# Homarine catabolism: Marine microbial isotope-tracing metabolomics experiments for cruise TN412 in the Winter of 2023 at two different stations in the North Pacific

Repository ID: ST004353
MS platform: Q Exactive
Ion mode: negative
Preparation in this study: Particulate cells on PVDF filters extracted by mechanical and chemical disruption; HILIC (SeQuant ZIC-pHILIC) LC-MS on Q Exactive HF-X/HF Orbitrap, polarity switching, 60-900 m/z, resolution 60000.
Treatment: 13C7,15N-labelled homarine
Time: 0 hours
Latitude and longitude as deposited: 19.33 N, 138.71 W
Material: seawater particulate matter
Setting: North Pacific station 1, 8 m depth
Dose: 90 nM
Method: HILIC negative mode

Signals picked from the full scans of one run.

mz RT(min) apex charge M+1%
157.012 10.38 3.2e4 - -
161.045 10.38 2.7e4 - -
61.002 10.40 1.9e5 - -
166.036 10.40 1.1e5 - -
140.872 10.40 1.0e5 - -
324.009 10.40 7.2e4 - -
114.895 10.40 4.6e4 - -
223.029 10.40 4.4e4 - -
114.935 10.40 2.9e4 - -
210.932 10.41 1.8e5 - -
130.956 10.41 7.6e4 - -
162.842 10.41 6.5e4 - -
61.027 10.41 6.3e4 - -
172.841 10.41 6.2e4 - -
215.010 10.41 4.5e4 - -
157.050 10.41 3.9e4 - -
199.170 10.41 3.3e4 - -
110.925 10.43 1.6e5 - -
312.909 10.43 9.7e4 - -
286.912 10.43 9.7e4 - -
170.996 10.43 9.0e4 - -
328.169 10.43 6.6e4 - -
156.997 10.43 6.2e4 - -
174.946 10.43 5.2e4 - -
136.862 10.43 4.0e4 - -
209.934 10.43 3.9e4 - -
288.909 10.43 3.2e4 - -
212.019 10.43 3.1e4 - -
214.081 10.44 1.2e5 - -
128.998 10.44 9.2e4 - -
174.839 10.44 8.9e4 - -
134.864 10.44 7.3e4 - -
232.925 10.44 6.1e4 - -
154.993 10.44 6.1e4 - -
258.921 10.44 6.0e4 - -
214.937 10.44 5.8e4 - -
280.060 10.44 5.5e4 - -
176.836 10.44 5.3e4 - -
314.906 10.44 4.6e4 - -
225.026 10.44 4.4e4 - -
331.919 10.44 4.2e4 - -
329.923 10.44 3.9e4 - -
115.003 10.44 2.6e4 - -
276.932 10.44 2.6e4 - -
156.911 10.46 9.7e4 - -
164.839 10.46 5.5e4 - -
304.016 10.46 4.9e4 - -
212.948 10.46 4.2e4 - -
313.909 10.46 3.8e4 - -
74.961 10.47 1.5e5 - -
100.985 10.47 1.3e5 - -
150.886 10.47 8.1e4 - -
116.892 10.47 3.8e4 - -
106.040 10.49 2.2e5 - -
330.919 10.49 1.2e5 - -
406.903 10.49 1.2e5 - -
109.040 10.49 6.2e4 - -
332.916 10.49 5.7e4 - -
311.912 10.49 3.3e4 - -
166.835 10.49 3.1e4 - -
188.847 10.49 2.7e4 - -
134.883 10.50 2.2e5 - -
61.002 10.50 1.9e5 - -
95.975 10.50 7.4e4 - -
212.940 10.50 6.4e4 - -
130.995 10.50 5.2e4 - -
127.050 10.50 4.8e4 - -
188.092 10.50 4.7e4 - -
275.078 10.50 3.6e4 - -
133.886 10.52 1.3e5 - -
152.883 10.52 6.8e4 - -
348.889 10.52 5.4e4 - -
110.898 10.52 4.9e4 - -
137.940 10.52 4.0e4 - -
74.024 10.52 2.5e4 - -
222.970 10.52 1.8e4 - -
248.054 10.53 1.5e5 - -
74.939 10.53 2.7e4 - -
148.863 10.55 1.1e5 - -
132.867 10.55 1.0e5 - -
61.027 10.55 5.1e4 - -
137.891 10.55 3.1e4 - -
61.037 10.55 3.0e4 - -
196.065 10.56 1.6e5 - -
169.098 10.56 9.7e4 - -
143.045 10.56 6.1e4 - -
81.045 10.56 2.9e4 - -
149.045 10.58 3.1e4 - -
284.268 10.58 2.9e4 - -
198.954 10.59 3.7e4 - -
179.034 10.59 3.1e4 - -
268.914 10.59 1.9e4 - -
346.891 10.61 1.2e5 - -
212.017 10.61 2.2e4 - -
197.808 10.63 1.1e5 - -
195.811 10.63 6.1e4 - -
160.841 10.63 5.2e4 - -
105.018 10.63 3.5e4 - -
155.011 10.66 5.9e4 - -
268.801 10.66 3.8e4 - -
228.070 10.66 3.5e4 - -
184.927 10.66 2.9e4 - -
61.004 10.67 3.5e4 - -
108.901 10.69 6.1e4 - -
114.019 10.69 2.2e4 - -
250.049 10.70 2.3e4 - -
111.926 10.70 2.2e4 - -
116.928 10.73 3.8e4 - -
91.029 10.73 3.4e4 - -
107.035 10.73 3.1e4 - -
226.901 10.73 1.6e4 - -
187.061 10.75 3.8e4 - -
94.956 10.75 3.6e4 - -
87.008 10.77 6.3e4 - -
247.061 10.78 3.4e4 - -
242.104 10.78 1.9e4 - -
145.050 10.78 1.5e4 - -
61.001 10.80 1.2e5 - -
289.070 10.81 1.7e5 1 13
214.081 10.84 6.5e4 - -
219.045 10.84 5.7e4 - -
253.093 10.84 2.2e4 - -
222.970 10.84 1.6e4 - -
123.963 10.86 1.2e4 - -
80.964 10.88 2.3e5 - -
96.959 10.88 9.4e4 - -
65.013 10.88 2.8e4 - -
100.003 10.88 1.9e4 - -
217.048 10.89 1.5e5 - -
61.017 10.89 3.4e4 - -
109.040 10.89 2.2e4 - -
198.023 10.89 1.8e4 - -
74.961 10.91 2.0e5 - -
162.838 10.91 1.2e5 - -
132.899 10.91 5.7e4 - -
138.874 10.91 3.9e4 - -
181.071 10.91 3.8e4 - -
99.925 10.91 3.3e4 - -
328.169 10.91 1.7e4 - -
136.877 10.92 4.3e4 - -
286.912 10.92 3.9e4 - -
172.957 10.92 2.3e4 - -
226.899 10.92 1.6e4 - -
61.005 10.94 1.8e4 - -
207.030 10.95 2.8e4 - -
268.914 10.97 3.0e4 - -
327.120 10.99 6.2e4 - -
157.050 10.99 2.0e4 - -
114.935 10.99 1.9e4 - -
163.039 11.00 1.4e4 - -
112.985 11.03 1.4e5 - -
94.993 11.03 1.4e4 - -
154.017 11.05 1.4e5 - -
87.008 11.05 1.4e5 - -
288.877 11.05 5.7e4 - -
149.045 11.05 4.4e4 - -
377.086 11.05 1.5e4 - -
61.002 11.06 6.4e4 - -
191.056 11.06 2.5e4 - -
61.005 11.06 1.7e4 - -
172.957 11.06 1.4e4 - -
130.924 11.08 2.0e4 - -
162.838 11.08 1.3e4 - -
75.008 11.09 2.2e5 - -
89.023 11.09 1.1e5 - -
215.010 11.09 3.9e4 - -
93.008 11.09 9.0e3 - -
157.010 11.11 3.5e4 - -
245.043 11.13 1.8e5 1 10
68.995 11.13 5.0e4 - -
198.023 11.13 2.8e4 - -
69.008 11.13 2.1e4 - -
100.970 11.13 1.7e4 - -
164.839 11.13 1.7e4 - -
242.104 11.13 1.4e4 - -
173.081 11.14 2.5e4 - -
162.982 11.14 1.1e4 - -
110.925 11.16 1.7e5 - -
112.985 11.19 1.9e5 - -
250.049 11.19 3.9e4 - -
460.993 11.19 2.6e4 - -
160.061 11.19 2.3e4 - -
110.916 11.19 2.1e4 - -
61.998 11.19 2.0e4 - -
132.921 11.19 1.6e4 - -
199.005 11.20 2.3e4 - -
203.056 11.22 7.1e4 - -
61.002 11.22 6.3e4 - -
185.010 11.22 3.2e4 - -
840.004 11.22 2.8e4 - -
160.841 11.22 1.3e4 - -
250.977 11.24 6.2e4 - -
246.982 11.24 5.6e4 - -
515.993 11.24 3.0e4 - -
837.341 11.24 2.9e4 - -
411.983 11.24 2.3e4 - -
146.966 11.24 1.7e4 - -
488.493 11.24 1.4e4 - -
118.992 11.24 1.4e4 - -
117.018 11.25 1.2e5 - -
